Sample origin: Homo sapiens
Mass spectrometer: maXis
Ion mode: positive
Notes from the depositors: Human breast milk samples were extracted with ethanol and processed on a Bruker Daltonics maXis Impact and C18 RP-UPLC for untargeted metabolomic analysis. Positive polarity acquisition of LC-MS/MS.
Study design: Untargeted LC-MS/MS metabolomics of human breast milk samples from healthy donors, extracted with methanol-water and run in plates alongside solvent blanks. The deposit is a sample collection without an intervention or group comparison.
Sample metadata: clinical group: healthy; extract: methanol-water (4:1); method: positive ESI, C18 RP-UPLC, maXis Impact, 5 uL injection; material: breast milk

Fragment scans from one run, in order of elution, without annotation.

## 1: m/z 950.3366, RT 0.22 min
0-15% | 138.054	263.063	306.074	381.083	436.127	610.701	611.205
15-50% | 168.067	204.087	305.073	362.095	366.136	440.143	512.197	609.704	610.206
50-100% | 435.125	439.145

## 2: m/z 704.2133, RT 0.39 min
0-15% | 163.060	325.112	353.091	366.108
15-50% | 362.097
50-100% | 365.105

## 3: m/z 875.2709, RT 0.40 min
0-15% | 353.094	363.098	533.156	533.655
50-100% | 362.097

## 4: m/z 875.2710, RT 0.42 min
0-15% | 363.100	533.152	533.657
50-100% | 362.096

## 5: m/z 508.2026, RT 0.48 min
0-15% | 103.055	121.085	149.056	167.090	204.084
15-50% | 365.104
50-100% | 120.081	166.087

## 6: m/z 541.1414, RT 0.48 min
0-15% | 91.037	186.965	216.980	228.981	234.986	275.008	278.006	289.002	289.055	301.000	365.099
15-50% | 198.967	261.025	295.014	337.019	379.035	397.042
50-100% | 277.000

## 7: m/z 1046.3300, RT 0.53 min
0-15% | 163.060	204.082	325.112	343.126	363.100	533.656	534.157
15-50% | 365.106	533.154
50-100% | 362.096

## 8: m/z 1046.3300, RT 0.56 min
0-15% | 163.059	164.064	325.113	343.125	360.151	363.099	534.160
15-50% | 365.107	533.158	533.657
50-100% | 362.097

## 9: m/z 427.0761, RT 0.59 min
0-15% | 153.063	158.995	189.009	195.002	201.005	255.039	263.015	280.052	321.042
15-50% | 98.978	170.995	182.036	203.023	219.020	237.028	297.049
50-100% | 261.028	279.038

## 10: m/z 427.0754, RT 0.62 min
0-15% | 98.976	121.022	124.995	171.036	177.006	182.999	195.017	207.022	237.028	255.037	262.037	272.068	297.049	321.050
15-50% | 189.008	219.015	261.027
50-100% | 279.037

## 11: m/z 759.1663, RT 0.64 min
0-15% | 297.045	365.108	393.069	420.055	436.064	437.059	484.106	485.100	543.124	604.135
15-50% | 261.029	419.043	603.141
50-100% | 279.041	321.051	417.048	435.059	483.101

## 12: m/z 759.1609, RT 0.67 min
0-15% | 280.047	393.064	419.059	441.094	604.135	604.167	605.148
15-50% | 261.032	279.040	365.103	417.046	435.057	437.056	484.111	485.113
50-100% | 321.051	483.102	603.141

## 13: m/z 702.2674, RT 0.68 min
0-15% | 97.029	127.041	145.050	191.038	242.053	263.059	272.066	281.072	321.054	325.112	343.119	344.087	357.216	363.100	365.104
15-50% | 163.060	353.092
50-100% | 362.096

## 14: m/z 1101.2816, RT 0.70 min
0-15% | 366.119	419.029	437.061	441.094	484.143	543.118	604.203	760.182
15-50% | 321.046	365.103	417.044	435.058	483.100	604.153	723.183	761.155
50-100% | 603.146	759.168

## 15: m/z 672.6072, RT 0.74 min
0-15% | 200.045	261.029	262.030	263.062	264.066	273.068	319.001	321.045	332.090	343.945	363.062	363.098	622.018
15-50% | 191.040	272.060	353.094	365.103
50-100% | 362.096

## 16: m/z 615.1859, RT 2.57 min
0-15% | 279.089	302.069
15-50% | 301.072	338.107
50-100% | 337.105

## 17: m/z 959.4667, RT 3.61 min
0-15% | 130.049	189.122	197.125	287.181	385.252	399.164	401.240	622.030	644.817	689.923	691.804	788.112	805.108	816.619	954.930
15-50% | 183.149	211.144
50-100% | 286.176

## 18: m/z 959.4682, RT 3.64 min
0-15% | 189.122	190.129	197.134	217.082	385.244	825.871	826.132	830.374	858.410	858.906	859.403	888.171	898.489	912.428
15-50% | 183.148	211.143	287.177
50-100% | 286.177

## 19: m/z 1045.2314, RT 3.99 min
15-50% | 197.128	211.148	226.079	280.168	426.236	448.229	485.236	572.324	578.277	598.318	644.841	666.357	729.406	783.416	784.940	862.483
50-100% | 243.111	372.153

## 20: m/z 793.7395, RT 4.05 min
0-15% | 515.178	615.364	717.048
15-50% | 169.137	183.151	284.126	298.175	339.201	425.122	443.143	514.173	617.004	622.335	717.394	764.420	764.915
50-100% | 213.087	763.921

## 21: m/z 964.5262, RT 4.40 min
15-50% | 198.123	245.127	280.168	328.169	339.205	341.145	454.266	507.225	656.371	732.338	845.409	846.412	906.487	906.988	907.486	960.484
50-100% | 226.119	964.519

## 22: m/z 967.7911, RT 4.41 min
15-50% | 426.236	522.792	763.409	845.426	907.495
50-100% | 169.134	183.148	197.130	226.119	230.113	280.164	298.175	339.202	454.263	507.224	608.375	906.994	964.517

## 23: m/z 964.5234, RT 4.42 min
15-50% | 169.135	197.128	217.135	229.154	328.167	341.144	426.235	454.265	729.404	732.330	850.442	906.492	907.491
50-100% | 226.119	339.202	507.222	906.989	964.526

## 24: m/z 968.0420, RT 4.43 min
15-50% | 211.142	252.107	339.202	426.235	448.231	507.219	729.401	907.480	964.524
50-100% | 136.077	197.127	226.117	230.112	280.162	282.182	522.789	763.412	965.029

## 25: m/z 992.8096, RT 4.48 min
15-50% | 230.113	572.827	603.347	608.374	615.360	863.481
50-100% | 169.133	197.128	205.119	211.144	280.165	325.184	396.225	426.234	572.327	721.458	729.406	862.478

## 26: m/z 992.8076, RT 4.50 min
15-50% | 230.113	252.108	325.187	622.389
50-100% | 136.075	169.133	197.128	205.118	280.165	282.179	396.222	426.235	448.230	572.328	603.343	608.378	729.401	862.478

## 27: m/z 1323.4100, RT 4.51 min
0-15% | 326.193	396.228	496.295	622.391	666.355	785.448	862.482	1143.655
15-50% | 169.134	197.130	296.196	325.186	424.254	495.292	509.310	608.380	721.456
50-100% | 1323.414

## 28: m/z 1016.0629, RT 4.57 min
15-50% | 143.118	171.113	205.119	211.144	230.111	280.162	448.234	509.304	572.326	572.827	622.392	729.404	862.471	973.539
50-100% | 169.133	197.129	325.187	396.229

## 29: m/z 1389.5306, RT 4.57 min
15-50% | 185.161	198.123	213.159	226.123	282.183	354.172	436.256	552.310	567.290	763.399	1336.505	1336.745
50-100% | 183.148	211.146	310.213	423.296	453.246	1389.534

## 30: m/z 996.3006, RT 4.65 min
15-50% | 136.075	198.125	211.144	217.134	245.128	318.145	324.231	340.164	344.197	367.235	453.247	473.240	578.301	925.488
50-100% | 183.150	226.118	268.165	410.241

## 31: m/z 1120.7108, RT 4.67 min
15-50% | 183.148	245.128	268.166	282.181	318.146	340.161	367.234	437.221	453.246	473.238	566.330	578.297	1037.544	1038.052	1038.551
50-100% | 211.144	226.119	410.239

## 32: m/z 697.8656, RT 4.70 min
15-50% | 110.072	120.082	129.101	136.075	183.149	198.125	211.143	217.134	227.104	233.129	245.128	268.166	318.144	340.169	367.233	453.243	578.302
50-100% | 226.119

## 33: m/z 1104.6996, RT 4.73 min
15-50% | 183.148	211.145	245.127	268.164	282.181	318.145	340.162	367.234	410.240	453.247	473.240	566.330	578.299	974.003	1071.560	1072.560
50-100% | 226.118	1072.052

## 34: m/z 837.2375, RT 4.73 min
15-50% | 136.076	169.096	183.149	198.123	211.144	217.134	227.102	233.127	268.167	318.144	340.165	340.187	367.232	410.241	453.247	465.216	578.297
50-100% | 226.119

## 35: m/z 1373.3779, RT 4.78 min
15-50% | 169.098	211.145	465.212	578.306	874.806	875.144	973.998
50-100% | 226.119	268.167	367.233	410.240	480.318	566.328	973.504	1071.560	1072.056	1072.562	1311.723

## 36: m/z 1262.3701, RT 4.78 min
15-50% | 183.150	211.144	233.129	268.168	324.226	367.232	437.219	473.237	566.321	776.466	1072.563
50-100% | 226.118	318.143	410.240	453.243	578.296	1071.554	1072.058

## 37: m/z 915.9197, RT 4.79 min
15-50% | 136.077	169.095	183.149	198.124	211.145	227.103	233.128	245.129	268.166	318.141	324.225	340.169	367.234	410.238	436.255	473.238	566.322
50-100% | 226.119

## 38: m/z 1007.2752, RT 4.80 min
15-50% | 169.096	198.124	211.144	217.133	233.129	244.165	245.129	268.165	340.166	344.195	410.238	437.217	453.244	473.239	584.303	584.812
50-100% | 183.149	226.119

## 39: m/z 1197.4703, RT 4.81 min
15-50% | 169.099	183.151	245.128	282.179	318.147	340.162	340.187	367.231	465.215	473.237	480.315	578.295	584.306	889.547	1167.619
50-100% | 211.144	226.118	410.238

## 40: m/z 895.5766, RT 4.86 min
15-50% | 120.082	169.096	198.124	211.145	217.132	227.104	233.128	244.166	245.127	268.165	318.146	340.162	367.231	453.244	473.238	566.330
50-100% | 183.149	226.119

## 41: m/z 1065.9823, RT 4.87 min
15-50% | 198.123	217.133	244.167	245.131	261.125	268.166	340.162	367.230	410.240	453.243	473.240	566.329	578.302	776.467
50-100% | 183.149	211.144	226.117	584.306

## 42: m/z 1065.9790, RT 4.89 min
15-50% | 198.126	244.163	261.122	268.164	318.147	324.231	340.164	367.232	410.238	453.245	584.306	584.807	776.468
50-100% | 183.149	211.146	226.117	473.237	942.491

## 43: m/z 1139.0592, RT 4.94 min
0-15% | 227.120	327.168	342.183	511.285	533.312	624.367	946.529	1060.619
15-50% | 183.149	198.122	211.143	323.174	436.252	598.299	905.488	1059.609
50-100% | 226.119	341.182

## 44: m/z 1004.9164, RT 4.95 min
0-15% | 110.072	862.473
15-50% | 136.074	183.149	198.125	226.153	323.169	339.199	354.175	436.256	453.245	507.222	511.287	598.301	624.374	697.371
50-100% | 211.143	226.118

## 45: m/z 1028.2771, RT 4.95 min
15-50% | 115.087	183.149	204.086	233.123	257.124	323.172	327.162	339.202	436.256	453.241	507.221	598.301	624.368	640.378	687.379	687.881
50-100% | 211.144	226.117

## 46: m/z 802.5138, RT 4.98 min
0-15% | 245.127	309.156
15-50% | 129.102	169.132	198.123	211.144	217.134	323.171	325.186	327.166	354.177	436.252	507.223	598.304	640.374	753.440
50-100% | 183.149	226.119

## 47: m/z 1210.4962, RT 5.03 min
15-50% | 169.132	183.148	198.125	211.144	227.118	268.165	323.169	327.168	339.201	367.234	410.239	436.252	470.242	473.242	480.317	511.291	1143.632
50-100% | 226.118

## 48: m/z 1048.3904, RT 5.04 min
0-15% | 323.170
15-50% | 183.150	197.127	198.122	211.144	226.151	245.126	282.180	327.165	354.178	436.257	452.284	453.239	511.283	598.296	624.371	697.370
50-100% | 226.119

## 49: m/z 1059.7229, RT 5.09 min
0-15% | 227.114	624.373
15-50% | 115.085	183.150	198.122	211.144	233.129	245.128	268.169	327.166	340.163	410.239	436.255	453.240	473.239	511.287	598.299
50-100% | 226.118

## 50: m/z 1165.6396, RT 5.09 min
15-50% | 183.149	211.144	226.154	323.171	327.165	453.247	470.244	511.284	598.303	624.371	640.374	697.369	946.536	1016.072	1059.614	1143.652
50-100% | 226.118	436.256

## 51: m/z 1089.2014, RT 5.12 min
15-50% | 198.123	211.144	245.129	268.128	286.141	323.170	327.164	354.173	381.213	399.221	436.253	453.246	507.224	511.285	598.300	624.370
50-100% | 183.149	226.117

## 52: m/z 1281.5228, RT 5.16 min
15-50% | 197.129	198.123	211.145	245.128	323.172	339.206	436.252	440.248	511.287	640.373	862.488	889.541	1059.628	1143.652	1279.724	1279.987
50-100% | 183.149	226.118

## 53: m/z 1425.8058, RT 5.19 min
15-50% | 183.149	198.122	211.144	227.120	327.169	339.205	437.260	470.243	511.286	598.294	624.369	625.378	640.374	1016.333	1190.164	1190.678
50-100% | 226.119	436.255

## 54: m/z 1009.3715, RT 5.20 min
0-15% | 101.072	115.084	185.089	217.133	227.119	268.131	367.238	453.238
15-50% | 183.148	211.142	282.182	323.171	354.176	436.258	452.285	598.300	624.373
50-100% | 226.119

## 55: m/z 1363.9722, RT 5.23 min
15-50% | 169.133	211.144	226.159	233.127	245.130	268.165	340.157	410.242	436.249	465.212	473.236	511.286	578.295	584.307	905.507	1143.636	1363.988
50-100% | 226.119

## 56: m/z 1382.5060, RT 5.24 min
15-50% | 183.149	211.143	268.167	367.234	460.218	473.241	566.328	578.298	584.308	682.372	683.371	736.367	961.483	1284.704
50-100% | 226.119	410.240	1363.724	1364.735

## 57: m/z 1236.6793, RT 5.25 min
0-15% | 198.123	211.145	327.168	342.188	511.288	533.307	598.308	624.370
15-50% | 268.128	286.140	323.172	381.216	399.221	436.257	905.483	1059.615
50-100% | 226.118	341.181

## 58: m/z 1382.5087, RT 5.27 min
15-50% | 169.100	211.144	226.119	268.167	340.161	367.235	410.243	453.245	473.235	1167.597	1285.711	1365.731
50-100% | 244.168	566.330	578.297	736.368	1363.726	1364.729

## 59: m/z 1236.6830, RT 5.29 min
15-50% | 183.148	211.142	227.126	245.123	323.176	327.164	342.186	371.223	399.221	436.255	511.279	624.368	905.484	906.475	1059.610
50-100% | 226.118	341.179	381.210

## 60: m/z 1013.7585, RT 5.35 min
0-15% | 197.129	598.303	776.465
15-50% | 169.099	169.133	183.150	198.125	211.144	217.133	227.119	233.131	323.169	327.167	354.177	367.231	436.250	624.370
50-100% | 226.119
